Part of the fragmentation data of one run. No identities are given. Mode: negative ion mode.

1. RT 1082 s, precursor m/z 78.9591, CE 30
51.7864 <1>; 64.0066 <3>
66.9804 <1>; 78.9591 <100>

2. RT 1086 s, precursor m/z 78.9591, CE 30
64.0066 <3>; 78.9590 <100>

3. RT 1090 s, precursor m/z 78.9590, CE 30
52.4400 <1>; 58.3102 <1>
64.0065 <3>; 78.9590 <100>

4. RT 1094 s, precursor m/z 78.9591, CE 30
51.7892 <1>; 64.0065 <4>
64.4636 <1>; 78.9590 <100>

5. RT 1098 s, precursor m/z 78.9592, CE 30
54.6702 <1>; 64.0067 <2>
64.6520 <1>; 78.9591 <100>

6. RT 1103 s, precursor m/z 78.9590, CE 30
64.0067 <2>; 77.0143 <1>
78.9589 <100>

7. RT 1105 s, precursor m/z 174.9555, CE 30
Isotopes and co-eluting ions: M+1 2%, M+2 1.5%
118.9655 <31>; 146.9604 <100>
174.9561 <6>

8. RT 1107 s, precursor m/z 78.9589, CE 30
64.0065 <2>; 65.6598 <1>
78.9590 <100>

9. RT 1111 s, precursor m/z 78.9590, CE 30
51.6151 <1>; 52.6636 <1>
53.5324 <1>; 60.0266 <1>
61.5507 <1>; 64.0067 <2>
78.9591 <100>

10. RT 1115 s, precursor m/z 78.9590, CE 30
56.2502 <1>; 64.0065 <3>
78.9591 <100>

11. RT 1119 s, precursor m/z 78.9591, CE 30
64.0067 <2>; 68.4878 <1>
70.2655 <1>; 70.7249 <1>
77.0145 <2>; 78.9591 <100>

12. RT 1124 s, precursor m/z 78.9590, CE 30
59.4731 <1>; 64.0065 <4>
67.3778 <1>; 70.6629 <1>
78.9591 <100>

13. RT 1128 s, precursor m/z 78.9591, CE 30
64.0066 <4>; 77.0146 <2>
78.9589 <100>

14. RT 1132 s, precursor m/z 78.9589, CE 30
58.9937 <1>; 61.1919 <1>
64.0066 <2>; 65.9648 <1>
70.3110 <1>; 76.2258 <1>
77.0144 <1>; 78.9591 <100>

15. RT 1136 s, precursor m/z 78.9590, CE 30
64.0067 <3>; 78.9591 <100>

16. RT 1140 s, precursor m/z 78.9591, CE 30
62.7064 <1>; 63.6521 <1>
63.9238 <1>; 64.0065 <3>
76.0783 <2>; 78.9591 <100>

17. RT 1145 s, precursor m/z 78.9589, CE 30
53.1845 <1>; 62.1395 <1>
64.0065 <2>; 69.5034 <1>
77.2783 <1>; 78.9591 <100>

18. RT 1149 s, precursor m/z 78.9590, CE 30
56.2451 <1>; 61.3273 <1>
63.3571 <1>; 64.0066 <2>
78.9590 <100>

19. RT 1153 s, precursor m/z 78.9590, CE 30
52.9626 <1>; 59.7959 <1>
64.0067 <3>; 64.6831 <1>
70.1954 <1>; 78.9591 <100>

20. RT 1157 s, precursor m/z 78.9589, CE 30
64.0065 <2>; 64.5404 <1>
70.9607 <1>; 77.0146 <1>
78.9590 <100>

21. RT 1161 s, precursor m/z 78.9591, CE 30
53.3180 <1>; 64.0068 <3>
64.5837 <2>; 68.7774 <1>
78.9590 <100>

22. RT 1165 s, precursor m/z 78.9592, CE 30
64.0063 <3>; 78.9588 <100>

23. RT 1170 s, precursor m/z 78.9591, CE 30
64.0067 <2>; 78.9591 <100>

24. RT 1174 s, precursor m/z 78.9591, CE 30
64.0065 <4>; 76.1322 <1>
78.9589 <100>

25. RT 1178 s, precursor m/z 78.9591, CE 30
58.4157 <1>; 63.3681 <2>
64.0064 <2>; 72.9984 <1>
74.6982 <1>; 78.9590 <100>

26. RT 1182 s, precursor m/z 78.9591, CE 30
54.0896 <1>; 57.5280 <1>
64.0066 <3>; 69.3140 <1>
69.8920 <1>; 78.9590 <100>

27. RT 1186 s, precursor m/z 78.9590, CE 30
55.3598 <1>; 64.0063 <1>
76.7423 <1>; 78.9589 <100>

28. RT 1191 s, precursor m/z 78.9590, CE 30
50.9058 <1>; 62.9460 <2>
64.0065 <2>; 73.3457 <1>
78.9590 <100>

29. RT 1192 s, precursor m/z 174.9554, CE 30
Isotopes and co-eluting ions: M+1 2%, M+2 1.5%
118.9655 <33>; 146.9604 <100>
154.9915 <3>; 174.9554 <5>

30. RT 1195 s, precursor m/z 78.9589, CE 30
64.5172 <2>; 78.9590 <100>

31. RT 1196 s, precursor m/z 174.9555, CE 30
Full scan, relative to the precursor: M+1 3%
118.9652 <33>; 146.9604 <100>
154.9922 <5>; 174.9563 <4>

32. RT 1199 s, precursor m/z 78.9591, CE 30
64.0065 <3>; 64.8292 <1>
73.6653 <1>; 78.9591 <100>

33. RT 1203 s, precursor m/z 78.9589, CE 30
52.4252 <1>; 64.0066 <3>
64.9295 <1>; 67.2171 <1>
71.4672 <1>; 78.9591 <100>

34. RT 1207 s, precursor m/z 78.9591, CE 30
60.7826 <1>; 64.0067 <2>
78.9590 <100>

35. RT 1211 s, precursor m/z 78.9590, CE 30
64.0064 <2>; 64.5194 <2>
78.9590 <100>

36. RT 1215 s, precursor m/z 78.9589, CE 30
51.4974 <1>; 63.6062 <1>
64.0065 <2>; 75.7507 <1>
78.9590 <100>

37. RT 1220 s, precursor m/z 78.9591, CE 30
50.0839 <1>; 64.0066 <3>
78.9590 <100>

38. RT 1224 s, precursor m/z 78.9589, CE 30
64.0066 <2>; 78.9591 <100>

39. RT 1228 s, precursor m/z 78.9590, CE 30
59.9533 <1>; 64.0066 <2>
68.9561 <2>; 78.9590 <100>

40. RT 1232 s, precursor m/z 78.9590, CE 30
55.0606 <1>; 64.0066 <4>
78.9591 <100>

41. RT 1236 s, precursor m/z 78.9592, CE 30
64.0064 <1>; 78.9589 <100>

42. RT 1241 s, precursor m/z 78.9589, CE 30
51.5089 <2>; 64.0064 <2>
78.9591 <100>

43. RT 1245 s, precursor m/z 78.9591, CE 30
57.4804 <1>; 59.7216 <1>
64.0071 <3>; 78.9590 <100>

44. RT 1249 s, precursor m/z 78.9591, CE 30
58.0606 <1>; 64.0066 <2>
69.9027 <2>; 78.9591 <100>

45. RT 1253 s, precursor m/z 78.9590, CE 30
64.0066 <2>; 66.9350 <1>
70.5856 <2>; 78.9591 <100>

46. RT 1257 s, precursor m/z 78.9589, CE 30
64.0064 <3>; 78.9589 <100>

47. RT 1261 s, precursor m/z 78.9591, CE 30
53.8469 <1>; 64.0065 <3>
78.9588 <100>

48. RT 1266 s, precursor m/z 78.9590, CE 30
64.0066 <2>; 73.5389 <1>
78.9591 <100>

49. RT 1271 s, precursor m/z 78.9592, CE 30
64.0063 <2>; 78.9590 <100>

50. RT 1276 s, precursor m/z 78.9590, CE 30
51.8965 <2>; 64.0065 <3>
78.9589 <100>

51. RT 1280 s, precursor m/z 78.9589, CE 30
51.8897 <1>; 53.6490 <2>
62.9642 <1>; 64.0063 <2>
69.6706 <2>; 70.1817 <2>
78.9590 <100>

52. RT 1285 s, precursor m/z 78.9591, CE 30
61.0657 <1>; 64.0066 <3>
75.4739 <2>; 78.9591 <100>

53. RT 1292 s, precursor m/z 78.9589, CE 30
53.8254 <1>; 57.8098 <2>
64.0065 <4>; 78.9591 <100>

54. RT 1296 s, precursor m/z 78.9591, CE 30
54.7728 <2>; 64.0063 <3>
71.7729 <2>; 78.9588 <100>

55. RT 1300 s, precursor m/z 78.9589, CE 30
60.9165 <2>; 64.0064 <4>
78.9589 <100>

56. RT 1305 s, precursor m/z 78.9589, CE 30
54.6766 <2>; 78.9589 <100>

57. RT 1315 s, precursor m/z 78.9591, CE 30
64.0065 <3>; 74.3631 <2>
78.9591 <100>

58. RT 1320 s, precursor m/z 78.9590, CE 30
53.9278 <2>; 56.0050 <2>
64.0066 <3>; 78.9590 <100>

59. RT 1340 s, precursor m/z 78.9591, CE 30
77.7283 <2>; 78.9590 <100>
79.0302 <3>

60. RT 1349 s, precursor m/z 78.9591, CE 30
50.7823 <2>; 59.1392 <2>
64.0066 <3>; 78.9590 <100>

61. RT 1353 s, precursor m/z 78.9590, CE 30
52.5645 <1>; 64.0064 <3>
64.8815 <2>; 78.9589 <100>

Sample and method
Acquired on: Thermo Q Exactive HF hybrid Orbitrap
Study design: HEK293T cells transfected with GFP or SCCPDH-Myc were treated with DMSO or the CF corrector VX-445 to probe the off-target SCCPDH. Untargeted metabolomics tests whether SCCPDH overexpression alters amino acid metabolism and whether VX-445 gives opposite changes.
Run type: pooled QC
Sample: chromatography: HILIC; XBridge BEH Amide (100 x 2.1mm,2.5um); material: HEK cells
Study: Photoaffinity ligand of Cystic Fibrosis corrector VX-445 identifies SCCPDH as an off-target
